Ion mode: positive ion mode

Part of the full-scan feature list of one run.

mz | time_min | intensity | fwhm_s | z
103.961 | 16.50 | 2.3e1 | 4 | -
607.600 | 16.50 | 2.1e1 | 5 | -
215.128 | 16.50 | 1.7e1 | 5 | -
625.642 | 16.50 | 1.5e1 | 3 | -
706.552 | 16.50 | 1.4e1 | 4 | -
124.089 | 16.50 | 1.1e1 | 5 | -
147.931 | 16.50 | 9.1e0 | 3 | -
261.145 | 16.50 | 7.9e0 | 4 | -
102.129 | 16.51 | 3.8e1 | 15 | -
718.710 | 16.51 | 1.6e1 | 5 | -
526.412 | 16.51 | 1.2e1 | 4 | -
149.927 | 16.51 | 1.1e1 | 7 | -
618.591 | 16.52 | 4.2e1 | 9 | -
594.589 | 16.52 | 4.1e1 | 10 | -
182.193 | 16.52 | 3.0e1 | 4 | -
615.151 | 16.52 | 2.5e1 | 6 | 1
534.498 | 16.52 | 2.3e1 | 5 | -
730.698 | 16.52 | 1.0e1 | 4 | -
466.442 | 16.52 | 9.2e0 | 4 | -
408.357 | 16.52 | 8.2e0 | 4 | -
606.594 | 16.52 | 3.6e1 | 4 | -
636.648 | 16.52 | 3.1e1 | 4 | -
614.564 | 16.52 | 2.1e1 | 5 | -
663.659 | 16.52 | 1.8e1 | 6 | -
102.068 | 16.52 | 1.2e1 | 4 | -
171.151 | 16.52 | 1.1e1 | 7 | -
758.735 | 16.52 | 9.1e0 | 5 | -
613.186 | 16.53 | 3.3e1 | 4 | -
616.572 | 16.53 | 3.0e1 | 7 | -
510.503 | 16.53 | 1.6e1 | 4 | -
149.023 | 16.53 | 1.2e1 | 5 | -
113.013 | 16.53 | 7.1e0 | 8 | -
526.533 | 16.54 | 2.5e1 | 7 | -
678.674 | 16.54 | 2.3e1 | 7 | 1
539.526 | 16.54 | 1.6e1 | 4 | -
498.514 | 16.54 | 1.3e1 | 3 | -
141.996 | 16.54 | 7.8e0 | 3 | -
567.569 | 16.55 | 2.9e1 | 8 | -
664.672 | 16.55 | 2.5e1 | 15 | -
565.534 | 16.55 | 2.1e1 | 4 | -
667.676 | 16.55 | 1.0e1 | 3 | -
654.705 | 16.55 | 9.1e0 | 5 | -
568.586 | 16.56 | 2.6e1 | 3 | -
139.989 | 16.56 | 1.8e1 | 4 | -
535.482 | 16.57 | 2.2e1 | 7 | -
624.662 | 16.57 | 2.1e1 | 6 | -
674.639 | 16.57 | 2.0e1 | 5 | -
338.339 | 16.57 | 4.4e1 | 5 | -
273.174 | 16.57 | 4.3e1 | 11 | -
538.534 | 16.57 | 3.0e1 | 10 | -
217.105 | 16.57 | 2.3e1 | 5 | -
645.614 | 16.57 | 1.9e1 | 6 | -
560.501 | 16.57 | 1.9e1 | 7 | -
552.545 | 16.58 | 3.4e1 | 17 | -
586.521 | 16.58 | 2.2e1 | 4 | -
105.957 | 16.58 | 1.4e1 | 6 | -
182.194 | 16.59 | 3.4e1 | 9 | -
600.535 | 16.59 | 1.9e1 | 4 | -
643.577 | 16.59 | 1.8e1 | 10 | -
663.465 | 16.59 | 1.6e1 | 5 | -
129.987 | 16.59 | 1.4e1 | 5 | -
717.616 | 16.59 | 1.2e1 | 2 | -
682.643 | 16.59 | 1.1e1 | 7 | -
173.076 | 16.59 | 8.1e0 | 5 | -
628.580 | 16.60 | 2.0e1 | 5 | -
692.700 | 16.60 | 1.8e1 | 4 | -
529.405 | 16.60 | 1.6e1 | 5 | -
690.686 | 16.60 | 1.6e1 | 5 | -
698.642 | 16.60 | 1.3e1 | 5 | -
581.564 | 16.61 | 2.5e1 | 7 | -
660.620 | 16.61 | 2.3e1 | 4 | -
557.471 | 16.61 | 8.1e0 | 6 | -
103.959 | 16.62 | 2.9e1 | 22 | -
217.109 | 16.62 | 2.8e1 | 8 | -
688.667 | 16.62 | 1.3e1 | 4 | -
170.101 | 16.62 | 1.2e1 | 5 | -
310.318 | 16.62 | 8.1e0 | 4 | -
562.534 | 16.63 | 2.6e1 | 3 | -
706.715 | 16.63 | 1.2e1 | 6 | -
608.603 | 16.63 | 3.0e1 | 8 | -
548.506 | 16.63 | 2.3e1 | 3 | -
549.504 | 16.63 | 1.9e1 | 4 | -
539.540 | 16.63 | 1.2e1 | 5 | -
655.606 | 16.63 | 1.0e1 | 3 | -
634.636 | 16.64 | 3.0e1 | 3 | -
339.349 | 16.64 | 1.8e1 | 5 | -
637.643 | 16.64 | 1.5e1 | 8 | -
102.073 | 16.64 | 9.1e0 | 5 | -
146.982 | 16.65 | 4.1e1 | 9 | -
573.148 | 16.65 | 2.0e1 | 4 | -
399.304 | 16.65 | 2.0e1 | 4 | -
563.530 | 16.65 | 1.7e1 | 4 | -
443.330 | 16.65 | 1.6e1 | 2 | -
422.327 | 16.66 | 1.8e1 | 5 | -
719.699 | 16.66 | 9.1e0 | 5 | -
485.356 | 16.66 | 8.4e0 | 5 | -
167.037 | 16.67 | 4.5e1 | 5 | -
606.595 | 16.67 | 3.3e1 | 8 | -
100.511 | 16.67 | 1.4e1 | 2 | -
371.324 | 16.68 | 5.0e1 | 4 | -
784.577 | 16.68 | 2.9e1 | 4 | -
576.543 | 16.68 | 2.8e1 | 10 | -
658.639 | 16.68 | 2.4e1 | 5 | -
546.478 | 16.68 | 1.6e1 | 4 | -
406.330 | 16.69 | 2.7e1 | 7 | -
630.592 | 16.69 | 2.7e1 | 3 | -
577.543 | 16.69 | 2.2e1 | 5 | -
215.133 | 16.69 | 2.0e1 | 7 | -
534.492 | 16.69 | 1.7e1 | 4 | -
592.575 | 16.70 | 4.3e1 | 23 | -
618.595 | 16.70 | 2.6e1 | 5 | -
595.603 | 16.70 | 2.2e1 | 4 | -
610.193 | 16.70 | 1.7e1 | 4 | -
613.544 | 16.70 | 1.7e1 | 6 | -
620.617 | 16.71 | 3.1e1 | 9 | -
605.566 | 16.71 | 2.5e1 | 5 | -
112.016 | 16.71 | 1.7e1 | 7 | -
578.569 | 16.72 | 3.2e1 | 4 | -
565.553 | 16.72 | 2.2e1 | 3 | -
539.512 | 16.72 | 2.1e1 | 5 | -
626.670 | 16.72 | 1.1e1 | 4 | -
594.599 | 16.73 | 3.8e1 | 12 | -
611.636 | 16.73 | 1.1e1 | 6 | -
226.955 | 16.73 | 1.0e1 | 6 | -
568.581 | 16.74 | 3.6e1 | 5 | -
562.540 | 16.74 | 2.2e1 | 5 | -
601.531 | 16.74 | 2.2e1 | 4 | -
629.578 | 16.74 | 1.7e1 | 4 | -
719.739 | 16.74 | 1.1e1 | 3 | -
596.617 | 16.74 | 3.3e1 | 4 | -
279.159 | 16.74 | 2.3e1 | 7 | -
537.507 | 16.74 | 1.9e1 | 9 | -
694.604 | 16.74 | 1.4e1 | 3 | -
645.608 | 16.74 | 1.4e1 | 4 | -
105.956 | 16.74 | 1.2e1 | 6 | -
505.443 | 16.74 | 1.1e1 | 3 | -
580.578 | 16.75 | 4.3e1 | 18 | -
566.564 | 16.75 | 3.8e1 | 16 | -
399.304 | 16.75 | 2.7e1 | 4 | -
672.631 | 16.75 | 2.3e1 | 4 | -
609.622 | 16.75 | 1.4e1 | 7 | -
661.619 | 16.75 | 1.0e1 | 6 | -
102.129 | 16.76 | 4.3e1 | 9 | -
590.554 | 16.76 | 3.5e1 | 6 | -
182.190 | 16.76 | 3.2e1 | 4 | -
530.466 | 16.76 | 1.1e1 | 4 | -
273.172 | 16.77 | 3.8e1 | 6 | -
562.528 | 16.77 | 2.4e1 | 6 | -
112.090 | 16.77 | 2.2e1 | 3 | -
676.663 | 16.78 | 3.1e1 | 5 | -
565.532 | 16.78 | 2.5e1 | 5 | -
660.630 | 16.78 | 2.2e1 | 6 | -
583.604 | 16.78 | 1.4e1 | 4 | -
644.611 | 16.79 | 2.5e1 | 8 | -
136.026 | 16.79 | 1.8e1 | 10 | -
304.975 | 16.79 | 7.0e0 | 6 | -
606.592 | 16.79 | 3.7e1 | 10 | -
620.600 | 16.79 | 3.5e1 | 5 | -
538.533 | 16.79 | 2.8e1 | 4 | -
732.717 | 16.79 | 1.4e1 | 3 | -
639.658 | 16.79 | 1.3e1 | 4 | -
594.580 | 16.80 | 3.8e1 | 5 | -
564.544 | 16.80 | 3.5e1 | 16 | -
634.634 | 16.80 | 3.1e1 | 7 | -
566.557 | 16.81 | 4.1e1 | 9 | -
575.516 | 16.81 | 2.2e1 | 3 | -
619.430 | 16.81 | 1.3e1 | 3 | -
564.210 | 16.82 | 1.2e1 | 7 | -
632.612 | 16.83 | 2.8e1 | 4 | -
593.458 | 16.83 | 2.2e1 | 5 | -
661.630 | 16.83 | 1.9e1 | 7 | -
229.141 | 16.83 | 1.6e1 | 11 | -
184.986 | 16.83 | 1.0e1 | 7 | -
552.554 | 16.84 | 2.8e1 | 13 | -
596.610 | 16.84 | 2.8e1 | 7 | -
550.544 | 16.84 | 2.5e1 | 5 | -
600.542 | 16.84 | 1.8e1 | 3 | -
627.556 | 16.84 | 1.6e1 | 4 | -
546.508 | 16.84 | 1.4e1 | 5 | -
701.672 | 16.84 | 1.2e1 | 7 | -
541.122 | 16.85 | 4.6e1 | 6 | -
580.583 | 16.85 | 3.3e1 | 7 | -
579.548 | 16.85 | 2.5e1 | 4 | -
149.020 | 16.85 | 2.2e1 | 3 | -
587.512 | 16.85 | 2.1e1 | 5 | -
215.125 | 16.85 | 2.0e1 | 7 | -
124.086 | 16.85 | 1.8e1 | 13 | -
551.186 | 16.85 | 1.6e1 | 2 | -
539.520 | 16.85 | 1.9e1 | 3 | -
129.990 | 16.85 | 1.5e1 | 11 | -
656.614 | 16.85 | 1.5e1 | 6 | -
105.960 | 16.85 | 7.1e0 | 4 | -
548.522 | 16.86 | 1.9e1 | 6 | -
480.446 | 16.86 | 9.1e0 | 8 | -
624.642 | 16.87 | 2.1e1 | 5 | -
686.649 | 16.87 | 1.7e1 | 4 | -
721.607 | 16.87 | 1.6e1 | 4 | -
575.404 | 16.87 | 1.5e1 | 4 | -
199.177 | 16.87 | 7.1e0 | 4 | -
650.643 | 16.88 | 3.4e1 | 4 | -
644.619 | 16.88 | 2.8e1 | 7 | -
581.586 | 16.88 | 1.9e1 | 6 | -
392.287 | 16.88 | 1.6e1 | 4 | -
496.483 | 16.88 | 1.5e1 | 4 | -
157.083 | 16.88 | 1.4e1 | 3 | -
616.572 | 16.89 | 3.0e1 | 8 | -
540.542 | 16.89 | 2.7e1 | 5 | -
568.584 | 16.89 | 2.5e1 | 3 | -
640.580 | 16.89 | 1.5e1 | 5 | -
355.277 | 16.89 | 1.3e1 | 4 | -
173.083 | 16.89 | 1.2e1 | 7 | -
331.217 | 16.89 | 9.1e0 | 3 | -
576.556 | 16.90 | 3.6e1 | 4 | -
646.626 | 16.90 | 2.6e1 | 11 | -
567.571 | 16.90 | 2.6e1 | 6 | -
543.464 | 16.90 | 7.5e0 | 5 | -
554.563 | 16.90 | 3.0e1 | 7 | -
607.575 | 16.90 | 2.4e1 | 5 | -
635.626 | 16.90 | 1.9e1 | 4 | -
595.445 | 16.90 | 1.5e1 | 5 | -
655.590 | 16.90 | 1.1e1 | 5 | -
157.087 | 16.91 | 1.7e1 | 4 | -
635.615 | 16.91 | 1.7e1 | 5 | -
147.934 | 16.91 | 1.1e1 | 3 | -
542.533 | 16.91 | 1.0e1 | 4 | -
182.195 | 16.92 | 3.4e1 | 5 | -
590.571 | 16.92 | 3.0e1 | 3 | -
564.550 | 16.92 | 2.9e1 | 8 | -
265.971 | 16.92 | 1.8e1 | 6 | -
572.506 | 16.92 | 1.6e1 | 3 | -
484.503 | 16.92 | 1.0e1 | 4 | -
102.127 | 16.93 | 4.5e1 | 5 | -
549.523 | 16.93 | 1.8e1 | 4 | -
518.473 | 16.93 | 1.3e1 | 4 | -
136.023 | 16.93 | 1.2e1 | 5 | -
112.020 | 16.93 | 9.1e0 | 5 | -
632.603 | 16.94 | 3.0e1 | 6 | -
112.086 | 16.94 | 1.3e1 | 5 | -
703.660 | 16.94 | 8.1e0 | 5 | -
634.627 | 16.95 | 3.8e1 | 2 | -
594.587 | 16.95 | 3.7e1 | 4 | -
595.596 | 16.95 | 2.6e1 | 4 | -
626.590 | 16.96 | 2.2e1 | 3 | -
620.607 | 16.96 | 3.5e1 | 5 | -
593.460 | 16.96 | 2.4e1 | 3 | -
718.224 | 16.97 | 3.6e1 | 3 | -
592.567 | 16.97 | 3.1e1 | 5 | -
721.570 | 16.97 | 1.6e1 | 6 | -
714.690 | 16.97 | 9.1e0 | 4 | -
267.184 | 16.98 | 5.1e1 | 5 | -
667.173 | 16.98 | 4.9e1 | 3 | -
717.230 | 16.98 | 4.9e1 | 5 | -
710.164 | 16.98 | 4.1e1 | 3 | -
584.493 | 16.98 | 1.0e1 | 10 | -
193.163 | 16.99 | 4.8e1 | 3 | -
249.176 | 16.99 | 4.4e1 | 6 | -
209.157 | 16.99 | 3.3e1 | 4 | -
212.198 | 16.99 | 2.9e1 | 5 | -
156.140 | 16.99 | 8.2e0 | 5 | -
249.169 | 17.00 | 3.8e1 | 5 | -
352.333 | 17.00 | 2.8e1 | 5 | -
312.183 | 17.00 | 2.7e1 | 4 | -
535.497 | 17.00 | 1.2e1 | 2 | -
175.147 | 17.01 | 4.7e1 | 4 | -
268.267 | 17.01 | 3.6e1 | 4 | -
208.172 | 17.02 | 2.9e1 | 2 | -
716.695 | 17.02 | 1.0e1 | 3 | -
587.526 | 17.03 | 2.1e1 | 6 | -
486.270 | 17.03 | 1.8e1 | 4 | -
534.496 | 17.03 | 1.6e1 | 6 | -
593.442 | 17.04 | 1.3e1 | 4 | -
671.614 | 17.04 | 1.2e1 | 3 | -
492.458 | 17.04 | 1.2e1 | 5 | -
580.579 | 17.05 | 4.9e1 | 5 | -
551.531 | 17.05 | 3.0e1 | 7 | -
616.572 | 17.06 | 3.5e1 | 7 | -
666.700 | 17.06 | 2.3e1 | 5 | -
215.132 | 17.06 | 1.9e1 | 5 | -
597.624 | 17.06 | 1.6e1 | 2 | -
147.934 | 17.06 | 1.3e1 | 7 | -
708.167 | 17.06 | 1.2e1 | 3 | -
606.591 | 17.06 | 5.0e1 | 5 | -
399.308 | 17.06 | 3.1e1 | 5 | -
538.527 | 17.06 | 3.0e1 | 4 | -
560.518 | 17.06 | 2.3e1 | 7 | -
537.521 | 17.06 | 1.7e1 | 4 | -
610.620 | 17.07 | 3.5e1 | 6 | 1
692.674 | 17.07 | 2.4e1 | 4 | -
686.651 | 17.07 | 2.3e1 | 4 | -
647.626 | 17.07 | 2.0e1 | 5 | -
229.148 | 17.07 | 1.8e1 | 5 | -
590.558 | 17.08 | 5.0e1 | 4 | -
636.650 | 17.08 | 4.1e1 | 6 | -
564.552 | 17.08 | 3.9e1 | 3 | -
580.570 | 17.08 | 3.6e1 | 5 | -
217.111 | 17.08 | 2.8e1 | 6 | -
592.588 | 17.09 | 4.8e1 | 5 | -
593.584 | 17.09 | 3.3e1 | 3 | -
630.587 | 17.09 | 3.3e1 | 12 | -
577.549 | 17.09 | 3.0e1 | 5 | -
228.203 | 17.09 | 2.9e1 | 4 | -
523.499 | 17.09 | 2.5e1 | 8 | -
684.632 | 17.09 | 2.5e1 | 5 | -
171.151 | 17.09 | 1.0e1 | 6 | -
466.418 | 17.09 | 1.0e1 | 7 | -
568.590 | 17.10 | 3.6e1 | 6 | -
602.559 | 17.10 | 3.1e1 | 6 | -
158.970 | 17.10 | 2.0e1 | 6 | -
672.644 | 17.10 | 1.9e1 | 3 | -
525.515 | 17.10 | 1.8e1 | 4 | -
392.288 | 17.10 | 1.5e1 | 3 | -
507.465 | 17.10 | 1.2e1 | 7 | -
622.625 | 17.11 | 5.2e1 | 21 | -
443.333 | 17.11 | 3.7e1 | 7 | -
129.993 | 17.11 | 1.9e1 | 6 | -
301.164 | 17.11 | 1.8e1 | 5 | -
407.336 | 17.11 | 1.1e1 | 5 | -
593.573 | 17.12 | 3.8e1 | 6 | -
399.315 | 17.12 | 3.7e1 | 5 | -
688.660 | 17.12 | 3.2e1 | 5 | -
671.636 | 17.12 | 1.1e1 | 5 | -
596.607 | 17.12 | 4.2e1 | 8 | -
644.603 | 17.12 | 3.6e1 | 3 | -
642.588 | 17.12 | 3.0e1 | 8 | -
111.017 | 17.12 | 1.9e1 | 7 | -
582.591 | 17.13 | 4.4e1 | 7 | -
690.681 | 17.13 | 2.6e1 | 5 | -
406.333 | 17.13 | 2.4e1 | 5 | -
359.240 | 17.13 | 2.1e1 | 3 | -
716.695 | 17.13 | 2.0e1 | 4 | -
559.507 | 17.13 | 1.9e1 | 4 | -
631.591 | 17.13 | 1.8e1 | 3 | -
586.527 | 17.13 | 1.8e1 | 6 | -
606.589 | 17.14 | 5.7e1 | 8 | -
742.498 | 17.14 | 5.6e1 | 5 | -
608.607 | 17.14 | 5.4e1 | 12 | -
146.984 | 17.14 | 4.5e1 | 20 | -
273.164 | 17.14 | 4.2e1 | 6 | -
552.538 | 17.14 | 3.9e1 | 5 | -
603.564 | 17.14 | 3.7e1 | 12 | -
441.307 | 17.14 | 3.5e1 | 6 | -
652.660 | 17.14 | 3.2e1 | 7 | -
573.509 | 17.14 | 1.9e1 | 4 | -
747.525 | 17.15 | 4.1e1 | 4 | -
638.649 | 17.15 | 3.2e1 | 2 | -
579.568 | 17.15 | 3.1e1 | 4 | -
510.506 | 17.15 | 2.5e1 | 8 | -
495.464 | 17.15 | 1.5e1 | 5 | -
712.720 | 17.15 | 1.0e1 | 3 | -
581.586 | 17.16 | 3.9e1 | 9 | -
589.542 | 17.16 | 2.8e1 | 6 | -
393.297 | 17.16 | 2.1e1 | 4 | -
480.443 | 17.16 | 1.0e1 | 7 | -
620.602 | 17.17 | 5.2e1 | 6 | -
102.129 | 17.17 | 5.1e1 | 30 | -
646.624 | 17.17 | 4.1e1 | 9 | -
680.683 | 17.17 | 2.7e1 | 4 | -
681.488 | 17.17 | 2.1e1 | 5 | -
534.492 | 17.17 | 2.1e1 | 6 | -
578.556 | 17.17 | 5.2e1 | 25 | -
607.585 | 17.17 | 4.0e1 | 9 | -
664.671 | 17.17 | 3.9e1 | 7 | -
549.514 | 17.17 | 3.0e1 | 10 | -
419.316 | 17.17 | 3.0e1 | 6 | -
259.161 | 17.17 | 1.6e1 | 6 | -
627.547 | 17.17 | 1.4e1 | 3 | -
157.087 | 17.17 | 1.0e1 | 6 | -
594.590 | 17.18 | 6.0e1 | 18 | -
580.578 | 17.18 | 5.0e1 | 11 | -
576.543 | 17.18 | 4.2e1 | 5 | -
607.599 | 17.18 | 3.6e1 | 8 | -
548.516 | 17.18 | 2.8e1 | 5 | -
536.522 | 17.19 | 3.6e1 | 11 | -
662.668 | 17.19 | 3.4e1 | 3 | -
129.989 | 17.19 | 2.9e1 | 5 | -
644.618 | 17.19 | 2.8e1 | 6 | -
103.960 | 17.19 | 2.4e1 | 6 | -
229.142 | 17.19 | 1.8e1 | 4 | -
670.633 | 17.19 | 1.6e1 | 5 | -
564.547 | 17.20 | 4.6e1 | 16 | -
588.540 | 17.20 | 3.5e1 | 6 | -
567.560 | 17.20 | 2.9e1 | 6 | -
629.569 | 17.20 | 2.7e1 | 5 | -
675.660 | 17.20 | 1.7e1 | 3 | -
236.968 | 17.20 | 1.0e1 | 3 | -
550.534 | 17.21 | 3.7e1 | 6 | -
699.220 | 17.21 | 3.1e1 | 5 | -
355.287 | 17.21 | 3.1e1 | 10 | -
591.560 | 17.21 | 3.0e1 | 11 | -
560.507 | 17.21 | 2.4e1 | 4 | -
112.087 | 17.21 | 1.3e1 | 7 | -
105.951 | 17.21 | 9.3e0 | 4 | -
566.565 | 17.22 | 4.7e1 | 7 | -
554.563 | 17.22 | 4.2e1 | 12 | -
698.230 | 17.22 | 3.8e1 | 5 | -
524.506 | 17.22 | 3.4e1 | 8 | -
537.517 | 17.22 | 2.4e1 | 4 | -
677.667 | 17.22 | 2.1e1 | 5 | -
103.958 | 17.22 | 2.0e1 | 2 | -
703.667 | 17.22 | 1.9e1 | 5 | -
